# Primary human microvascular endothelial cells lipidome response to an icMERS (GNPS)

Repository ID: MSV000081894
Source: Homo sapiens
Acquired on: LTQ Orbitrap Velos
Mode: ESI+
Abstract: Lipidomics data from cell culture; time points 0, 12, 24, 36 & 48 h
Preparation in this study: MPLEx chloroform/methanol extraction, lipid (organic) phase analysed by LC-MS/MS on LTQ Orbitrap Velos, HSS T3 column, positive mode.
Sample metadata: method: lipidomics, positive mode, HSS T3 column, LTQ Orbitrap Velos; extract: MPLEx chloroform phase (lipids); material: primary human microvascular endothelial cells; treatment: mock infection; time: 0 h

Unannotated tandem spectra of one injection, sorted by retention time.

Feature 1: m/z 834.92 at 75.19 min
184.056,5.5
338.381,5.5
355.113,2.9
356.368,6.2
357.280,4.7
474.340,5.9
535.610,6.0
537.542,2.4
548.695,3.7
549.570,3.9
550.663,3.2
561.583,2.5
562.775,1.7
563.543,9.8
566.596,3.5
576.702,8.5
577.684,3.9
578.639,3.6
591.792,3.1
638.659,3.8
647.708,2.3
662.891,3.7
680.815,6.9
744.907,3.3
748.674,1.9
774.745,2.7
775.755,2.1
776.891,2.2
778.932,2.0
788.906,3.3
798.891,2.0
799.942,2.3
816.286,2.0
816.994,25.8
817.956,48.7
834.914,100.0

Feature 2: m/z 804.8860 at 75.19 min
184.073,1.9
272.294,2.6
282.314,3.6
296.330,8.6
300.325,36.6
301.328,2.2
328.356,1.8
356.387,1.3
786.875,3.8
804.886,100.0

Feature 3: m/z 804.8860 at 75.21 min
272.301,4.7
282.314,9.0
296.356,11.8
300.330,100.0
608.750,6.5
786.937,56.8
787.943,58.1

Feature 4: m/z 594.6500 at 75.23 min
272.340,8.8
300.367,14.3
520.674,7.4
538.696,100.0
576.799,6.5

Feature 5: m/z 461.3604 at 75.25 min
99.125,41.2
113.139,4.7
141.118,66.1
149.002,13.0
155.131,58.3
289.148,100.0
301.701,4.3
303.135,81.6
307.235,37.9
321.213,35.5
443.413,16.7
444.398,4.1

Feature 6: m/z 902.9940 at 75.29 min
603.600,13.4
884.291,9.9
885.229,33.1
885.940,100.0

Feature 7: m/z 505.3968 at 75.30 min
123.157,3.7
151.171,14.8
165.177,4.9
197.182,5.9
207.202,4.5
221.159,5.8
235.152,9.6
239.248,4.9
267.168,3.3
305.219,3.3
309.091,6.4
380.447,3.8
393.229,3.5
403.438,6.0
435.498,4.1
443.353,3.0
444.472,4.2
445.281,3.7
447.428,10.8
448.307,3.8
449.508,5.3
452.447,3.1
469.456,7.0
470.358,3.2
477.326,5.2
478.529,5.5
487.463,100.0
488.326,8.0
489.242,6.2
496.925,7.5

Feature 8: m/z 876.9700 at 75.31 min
268.299,1.7
296.330,5.2
297.334,3.3
324.362,5.2
325.365,3.8
352.393,6.7
353.396,6.1
548.612,1.8
549.615,3.5
562.627,22.7
563.630,48.0
564.634,12.3
566.621,2.4
567.626,5.2
577.645,2.4
590.658,13.2
591.661,31.4
592.665,8.3
595.656,3.1
605.678,3.2
618.689,12.7
619.692,34.8
620.696,10.2
623.688,3.2
646.721,2.8
647.723,9.9
648.727,2.9
857.958,44.0
858.962,19.0
859.963,2.3
876.971,100.0

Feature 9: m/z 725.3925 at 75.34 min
333.308,17.8
340.066,16.9
351.375,100.0
361.323,5.1
362.376,5.9
364.273,28.6
365.309,17.4
425.386,3.4
473.459,3.9
580.655,3.9
594.717,16.3
601.873,5.1
608.722,54.2
627.729,5.1
638.489,3.3
649.298,3.4
666.493,6.0
667.560,8.1
668.538,3.4
680.593,3.2
690.341,6.3
697.667,4.0
707.229,18.3
708.146,65.7
709.044,4.1
717.354,6.2

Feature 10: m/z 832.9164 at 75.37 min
184.136,16.6
356.432,6.9
786.977,6.3
814.223,4.1
815.123,34.4
815.933,100.0

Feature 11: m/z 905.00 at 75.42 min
577.600,5.7
603.629,8.0
604.655,5.3
605.609,23.5
631.645,4.0
885.940,4.5
887.091,35.1
888.013,100.0

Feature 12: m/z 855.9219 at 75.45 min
267.293,3.1
281.294,5.0
295.370,3.3
337.365,4.2
351.391,4.9
393.462,4.6
407.443,4.8
421.465,6.5
435.506,5.4
449.471,6.2
477.555,6.4
519.673,7.5
533.597,7.7
547.627,6.9
561.685,4.4
575.576,7.2
589.655,7.6
603.664,6.6
617.678,8.0
631.669,7.2
645.751,5.7
659.778,5.6
673.792,4.9
687.824,8.8
701.798,7.8
715.743,7.0
729.915,7.8
743.828,6.5
757.976,9.1
771.968,10.5
781.915,3.9
785.860,11.2
799.923,11.1
837.957,100.0

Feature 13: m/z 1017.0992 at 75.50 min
217.140,3.3
325.867,3.1
519.739,3.7
577.779,4.8
605.649,5.9
663.440,3.2
687.984,4.2
688.781,3.8
689.704,7.2
715.722,6.6
716.817,4.0
717.730,7.5
719.884,3.0
737.200,3.6
895.214,3.3
908.087,3.3
931.348,3.5
937.536,4.3
938.424,3.6
941.004,7.0
941.862,4.8
954.026,10.1
956.744,3.8
961.022,3.1
962.091,4.4
964.202,32.4
969.030,4.3
976.280,6.9
981.039,10.8
982.168,59.0
999.194,66.5
1000.227,100.0
1017.109,60.1

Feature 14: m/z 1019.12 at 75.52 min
577.643,5.8
579.597,3.1
605.579,39.8
633.719,9.4
663.793,3.6
689.751,6.3
691.714,10.1
717.735,40.2
719.862,28.6
745.803,17.8
747.888,4.3
773.878,4.5
963.988,4.4
983.227,10.7
984.163,6.9
1001.152,100.0
1002.096,9.5
1019.122,19.7

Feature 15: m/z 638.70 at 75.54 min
356.435,40.1
357.440,100.0
358.406,56.4
620.793,8.3

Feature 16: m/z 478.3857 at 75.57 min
168.109,20.1
208.238,4.4
283.056,5.3
291.326,5.3
292.278,3.5
296.296,3.6
312.366,4.6
331.357,3.5
336.219,5.0
340.969,6.2
361.421,7.6
366.339,11.9
367.811,3.8
377.313,6.0
378.358,7.6
380.398,5.0
381.045,3.3
390.294,4.4
391.400,7.0
402.379,3.1
418.458,3.6
419.350,26.1
420.684,4.2
421.459,8.9
422.362,6.2
442.488,6.2
443.285,7.5
446.283,7.3
447.268,6.0
451.374,3.2
460.347,100.0
461.275,33.9
462.278,8.0

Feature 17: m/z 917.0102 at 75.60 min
881.154,4.2
882.064,7.7
898.273,6.4
899.277,40.5
900.080,100.0

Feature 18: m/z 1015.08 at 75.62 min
257.259,3.1
291.348,3.6
339.356,5.1
422.272,4.0
436.794,4.6
451.524,4.0
479.568,6.2
510.845,4.4
587.748,3.3
603.751,3.7
646.689,4.2
659.786,13.2
672.639,5.3
676.910,3.4
687.675,16.8
691.219,4.5
715.620,17.6
741.965,3.2
743.216,3.4
746.905,3.9
760.079,3.7
796.914,3.8
860.055,4.2
900.897,3.4
917.965,3.4
926.190,4.1
941.239,7.7
956.095,4.4
959.254,6.4
962.156,16.2
969.990,3.2
979.086,12.3
980.249,75.1
995.866,4.8
997.266,100.0
998.256,82.3

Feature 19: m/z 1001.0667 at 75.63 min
243.173,65.1
248.047,41.5
264.041,35.9
349.111,35.4
350.993,38.2
392.064,36.6
538.585,56.7
575.730,32.9
647.693,37.0
685.932,33.5
688.737,33.5
731.942,37.1
834.280,35.6
835.806,40.2
838.094,42.8
908.242,38.7
927.026,100.0
983.052,58.1

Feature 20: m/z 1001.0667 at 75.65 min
927.236,8.4
948.172,11.2
964.969,3.9
966.155,100.0
983.387,19.7
984.250,22.0

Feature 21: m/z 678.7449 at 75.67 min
272.275,95.6
282.302,3.6
300.339,100.0
310.313,16.9
338.396,9.5
340.377,10.0
352.387,3.3
356.406,15.3
548.616,7.7
590.758,4.3
660.843,7.6
661.629,8.1

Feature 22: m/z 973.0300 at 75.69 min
323.355,3.2
594.790,4.1
650.865,4.9
920.187,4.8
938.188,7.8
955.362,16.0
956.120,100.0

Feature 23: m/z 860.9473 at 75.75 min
97.100,4.9
111.116,4.2
124.999,3.4
184.073,100.0
185.076,4.8
300.325,12.5
328.357,3.1
338.377,3.3
356.387,18.5
860.954,26.8

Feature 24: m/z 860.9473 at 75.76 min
356.361,5.4
843.186,15.0
844.027,100.0

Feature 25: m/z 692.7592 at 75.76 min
272.294,1.3
282.315,20.5
286.309,1.1
300.325,0.8
338.377,0.9
352.393,6.5
353.395,0.9
356.388,1.2
380.423,6.0
381.428,1.0
384.419,0.7
436.486,1.2
520.579,1.2
538.588,0.7
562.627,0.9
604.673,1.7
674.751,5.8
675.756,2.1
692.762,100.0

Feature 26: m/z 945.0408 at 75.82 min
909.985,5.9
926.269,7.1
927.136,28.8
928.008,100.0

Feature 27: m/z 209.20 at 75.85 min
139.168,10.6
149.036,100.0
166.983,55.6
182.215,16.0
190.118,3.4
191.039,78.1

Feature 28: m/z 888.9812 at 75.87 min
871.189,34.9
871.977,100.0

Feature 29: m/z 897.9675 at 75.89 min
337.353,4.3
351.334,3.4
393.374,6.0
421.461,5.2
449.520,5.8
463.537,5.1
477.548,6.1
491.448,5.0
505.561,3.7
519.577,5.4
533.563,3.2
547.693,6.4
561.571,9.2
575.675,6.3
589.610,9.3
603.800,6.0
617.729,9.3
631.732,6.4
645.677,10.6
659.766,8.4
673.713,6.9
687.725,11.1
701.826,7.0
715.761,10.0
729.857,9.8
743.769,8.9
757.841,11.4
771.969,11.1
785.868,6.6
799.910,9.4
814.006,12.8
827.875,9.0
839.934,5.6
841.911,12.7
879.964,100.0
880.911,8.1

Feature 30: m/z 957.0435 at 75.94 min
578.672,3.7
620.664,4.0
704.868,3.7
732.910,3.5
746.982,3.1
830.962,4.7
858.946,11.7
873.097,5.8
899.165,6.9
901.111,7.2
915.116,5.7
921.110,6.9
922.089,48.9
925.121,5.4
938.237,4.3
939.143,67.6
940.099,100.0

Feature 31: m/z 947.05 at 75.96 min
928.154,9.2
929.520,70.5
930.147,100.0
947.054,33.2

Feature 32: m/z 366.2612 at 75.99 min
147.104,6.0
157.084,4.1
189.187,7.5
265.232,3.2
279.041,3.1
306.248,6.3
309.043,100.0
310.359,8.9
324.827,7.6
331.258,10.5
340.086,27.5
348.265,18.9
349.286,28.5

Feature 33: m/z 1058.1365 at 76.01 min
218.152,5.0
474.461,4.3
528.463,5.0
551.362,3.3
607.736,5.3
638.572,3.7
646.839,3.4
662.642,3.8
705.671,3.7
733.931,4.3
757.799,6.7
776.367,4.2
788.240,3.3
800.031,5.4
801.951,5.7
806.764,9.4
876.670,3.3
968.174,3.6
980.292,9.7
983.187,9.1
984.162,10.4
996.272,7.1
999.058,3.7
1003.439,3.3
1004.181,10.7
1005.010,4.8
1006.236,38.9
1013.154,3.3
1015.195,3.8
1023.593,14.5
1024.354,73.5
1031.133,3.3
1040.690,7.2
1041.400,88.0
1042.283,100.0
1043.481,4.9

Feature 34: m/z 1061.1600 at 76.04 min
1006.060,4.3
1025.171,10.6
1026.169,11.2
1043.160,100.0
1044.165,5.5

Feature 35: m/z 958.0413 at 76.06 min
631.694,5.1
659.640,4.7
922.985,6.1
924.035,28.9
940.428,8.8
941.239,77.7
942.052,100.0

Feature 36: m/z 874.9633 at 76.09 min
97.101,2.7
141.826,1.3
184.072,12.6
190.134,1.4
208.869,1.3
259.064,1.4
300.322,2.5
347.376,1.7
356.388,4.1
502.523,1.5
538.644,1.4
539.869,1.3
562.621,2.6
618.695,2.9
740.294,1.4
853.738,1.3
856.949,6.0
874.965,100.0

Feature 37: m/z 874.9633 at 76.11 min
575.492,7.5
577.507,5.1
590.777,6.4
601.592,4.1
603.699,4.3
689.792,7.9
828.951,3.4
856.075,3.7
857.088,42.8
858.051,100.0

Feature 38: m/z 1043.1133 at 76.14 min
95.085,50.0
109.100,52.0
111.117,49.5
128.041,38.1
139.923,39.3
153.920,44.5
243.175,72.8
277.690,39.3
313.681,43.0
547.834,40.5
763.531,37.2
901.093,37.0
909.864,39.9
909.982,42.7
955.688,45.7
969.078,100.0

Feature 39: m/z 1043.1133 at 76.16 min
950.156,4.0
969.352,5.8
990.212,16.7
1007.611,12.6
1008.341,100.0
1025.201,16.9
1026.232,25.7

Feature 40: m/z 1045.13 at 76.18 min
971.308,4.9
992.208,15.1
1009.547,10.8
1010.186,100.0
1027.137,9.8
1028.139,86.6
